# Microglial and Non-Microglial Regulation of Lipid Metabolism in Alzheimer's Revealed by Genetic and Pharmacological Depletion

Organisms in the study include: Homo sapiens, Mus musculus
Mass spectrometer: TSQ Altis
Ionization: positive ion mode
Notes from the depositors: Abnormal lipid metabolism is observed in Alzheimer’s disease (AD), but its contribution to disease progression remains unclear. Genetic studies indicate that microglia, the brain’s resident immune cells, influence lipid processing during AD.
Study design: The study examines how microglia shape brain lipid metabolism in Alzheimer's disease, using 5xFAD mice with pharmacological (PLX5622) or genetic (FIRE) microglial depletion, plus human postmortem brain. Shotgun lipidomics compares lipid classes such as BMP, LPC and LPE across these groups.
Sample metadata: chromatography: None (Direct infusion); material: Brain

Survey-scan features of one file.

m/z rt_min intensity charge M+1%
865.4 5.44 4.3e5 - -
649.4 5.44 4.2e5 - -
844.7 5.44 3.6e5 - -
897.5 5.46 4.8e5 - -
728.7 5.47 4.5e5 - -
744.6 5.47 3.7e5 - -
705.5 5.48 4.0e5 - -
625.4 5.50 7.1e5 - -
624.9 5.51 5.2e5 - -
953.7 5.51 4.0e5 - -
662.7 5.52 8.4e5 - -
663.5 5.52 6.5e5 1 58
844.5 5.55 4.8e5 - -
657.4 5.56 5.7e5 - -
802.7 5.56 5.6e5 - -
751.9 5.56 4.0e5 - -
600.9 5.56 3.5e5 - -
730.5 5.58 5.4e5 - -
629.4 5.58 4.9e5 - -
747.0 5.58 3.7e5 - -
942.6 5.59 4.7e5 - -
656.5 5.59 4.5e5 - -
750.5 5.60 7.1e5 - -
920.3 5.60 4.3e5 - -
944.4 5.62 4.0e5 - -
856.4 5.63 3.6e5 - -
885.5 5.66 5.5e5 - -
617.3 5.66 5.1e5 - -
778.6 5.67 6.9e5 - -
688.8 5.67 3.8e5 - -
749.6 5.67 3.7e5 - -
830.4 5.68 4.5e5 - -
729.5 5.68 4.0e5 - -
619.1 5.70 5.4e5 1 47
978.5 5.70 3.6e5 - -
614.3 5.72 3.7e5 - -
868.5 5.75 6.0e5 - -
603.5 5.76 4.2e5 - -
951.4 5.78 6.4e5 - -
824.2 5.78 3.5e5 - -
655.4 5.80 6.8e5 - -
641.2 5.80 3.5e5 - -
944.9 5.82 5.1e5 - -
710.4 5.83 7.2e5 - -
838.8 5.83 3.8e5 - -
697.4 5.85 1.0e6 - -
777.5 5.85 8.8e5 - -
600.9 5.85 4.3e5 - -
846.2 5.85 3.8e5 - -
986.6 5.85 3.5e5 - -
922.5 5.86 6.6e5 - -
872.5 5.86 3.5e5 - -
706.4 5.87 4.6e5 - -
620.9 5.87 3.5e5 - -
639.2 5.89 8.7e5 - -
880.3 5.89 7.7e5 - -
733.4 5.89 3.5e5 - -
623.8 5.90 6.0e5 1 51
625.2 5.90 5.2e5 - -
894.4 5.90 4.0e5 - -
605.0 5.90 3.8e5 - -
638.2 5.91 5.8e5 - -
820.2 5.91 5.0e5 - -
604.1 5.91 3.6e5 - -
631.4 5.93 1.3e6 - -
630.3 5.93 5.8e5 - -
773.0 5.93 3.8e5 - -
858.6 5.94 6.0e5 - -
752.5 5.95 1.3e6 - -
649.6 5.97 4.9e5 - -
631.6 5.97 4.6e5 - -
882.6 5.97 3.6e5 - -
688.5 5.99 5.4e5 - -
643.6 6.01 3.5e5 - -
619.1 6.03 4.3e5 - -
636.0 6.03 3.5e5 - -
746.7 6.06 5.0e5 - -
874.5 6.06 4.4e5 - -
645.2 6.07 3.8e5 - -
901.7 6.07 3.7e5 - -
747.0 6.09 4.9e5 - -
626.4 6.09 4.1e5 - -
804.4 6.10 5.0e5 - -
778.0 6.10 4.1e5 - -
899.5 6.11 5.9e5 - -
819.7 6.11 5.8e5 - -
685.5 6.11 4.4e5 - -
875.7 6.13 3.9e5 - -
600.8 6.13 3.5e5 - -
839.2 6.14 4.1e5 - -
730.6 6.15 5.1e5 - -
858.5 6.15 3.6e5 - -
895.5 6.17 3.8e5 - -
645.6 6.17 3.5e5 - -
912.3 6.17 3.5e5 - -
868.5 6.18 6.7e5 - -
754.2 6.18 6.7e5 - -
691.4 6.18 6.5e5 - -
690.6 6.18 4.4e5 - -
624.6 6.18 3.8e5 - -
952.5 6.19 6.8e5 - -
940.3 6.19 3.8e5 - -
704.6 6.21 3.8e5 - -
657.6 6.21 3.7e5 - -
996.5 6.22 6.6e5 - -
995.5 6.22 4.0e5 - -
750.9 6.22 3.5e5 - -
603.2 6.23 4.1e5 - -
977.1 6.23 3.6e5 - -
699.4 6.25 5.7e5 - -
698.5 6.25 3.9e5 - -
958.6 6.25 3.9e5 1 79
957.6 6.25 3.9e5 - -
621.3 6.25 3.9e5 - -
826.4 6.26 5.5e5 - -
716.2 6.27 4.0e5 - -
744.5 6.27 3.8e5 - -
804.5 6.29 1.4e6 - -
843.5 6.29 3.7e5 - -
872.6 6.29 3.6e5 - -
631.6 6.31 4.5e5 - -
701.8 6.31 3.7e5 - -
961.6 6.31 3.6e5 - -
874.9 6.31 3.5e5 - -
658.9 6.31 3.5e5 - -
866.1 6.33 5.0e5 - -
727.5 6.33 4.6e5 1 59
865.4 6.34 5.7e5 - -
609.3 6.34 4.4e5 - -
873.6 6.34 3.6e5 - -
632.5 6.35 5.4e5 - -
830.4 6.35 4.9e5 - -
926.5 6.37 4.9e5 - -
620.8 6.39 3.9e5 - -
888.3 6.41 4.6e5 - -
690.5 6.41 4.0e5 - -
854.9 6.41 3.7e5 - -
966.5 6.43 6.9e5 - -
802.7 6.43 5.5e5 - -
605.8 6.43 4.4e5 - -
624.9 6.43 3.7e5 - -
655.0 6.45 4.1e5 - -
955.7 6.45 3.5e5 - -
758.1 6.47 4.2e5 - -
639.5 6.49 7.9e5 - -
691.0 6.50 4.8e5 - -
748.6 6.50 4.4e5 - -
731.7 6.50 3.9e5 - -
783.5 6.51 2.9e6 - -
654.5 6.51 3.6e5 - -
671.4 6.53 6.1e5 - -
913.3 6.53 4.8e5 1 54
636.0 6.54 3.7e5 - -
778.6 6.55 1.1e6 - -
614.8 6.55 3.8e5 - -
731.5 6.57 4.2e5 - -
677.4 6.57 4.2e5 - -
898.3 6.57 3.7e5 - -
698.4 6.59 5.5e5 - -
700.2 6.59 4.8e5 - -
897.8 6.61 4.0e5 - -
823.6 6.61 4.0e5 - -
644.9 6.61 3.9e5 - -
727.6 6.61 3.8e5 - -
915.9 6.61 3.5e5 - -
647.7 6.62 3.7e5 - -
648.8 6.62 3.5e5 - -
749.1 6.63 4.1e5 - -
600.9 6.63 3.6e5 - -
746.5 6.66 1.1e6 - -
745.5 6.66 8.3e5 1 39
750.6 6.66 5.0e5 - -
639.2 6.66 3.8e5 - -
898.6 6.67 4.1e5 - -
622.8 6.69 4.1e5 - -
749.8 6.69 3.8e5 - -
622.0 6.69 3.7e5 - -
874.5 6.70 3.9e5 - -
640.9 6.70 3.6e5 - -
942.8 6.71 3.7e5 - -
891.9 6.71 3.7e5 - -
916.8 6.73 3.9e5 - -
778.2 6.73 3.8e5 - -
990.6 6.73 3.7e5 - -
753.7 6.74 6.9e5 - -
648.4 6.74 6.6e5 1 60
631.3 6.77 5.6e5 - -
705.2 6.77 3.6e5 - -
936.4 6.77 3.6e5 - -
699.3 6.78 7.0e5 - -
943.9 6.79 4.3e5 - -
623.4 6.81 5.3e5 - -
898.3 6.81 3.5e5 - -
826.8 6.81 3.5e5 - -
904.1 6.83 3.5e5 - -
832.9 6.86 3.5e5 - -
603.5 6.89 8.8e5 - -
874.2 6.89 3.5e5 - -
877.5 6.91 5.2e5 - -
703.6 6.91 3.6e5 - -
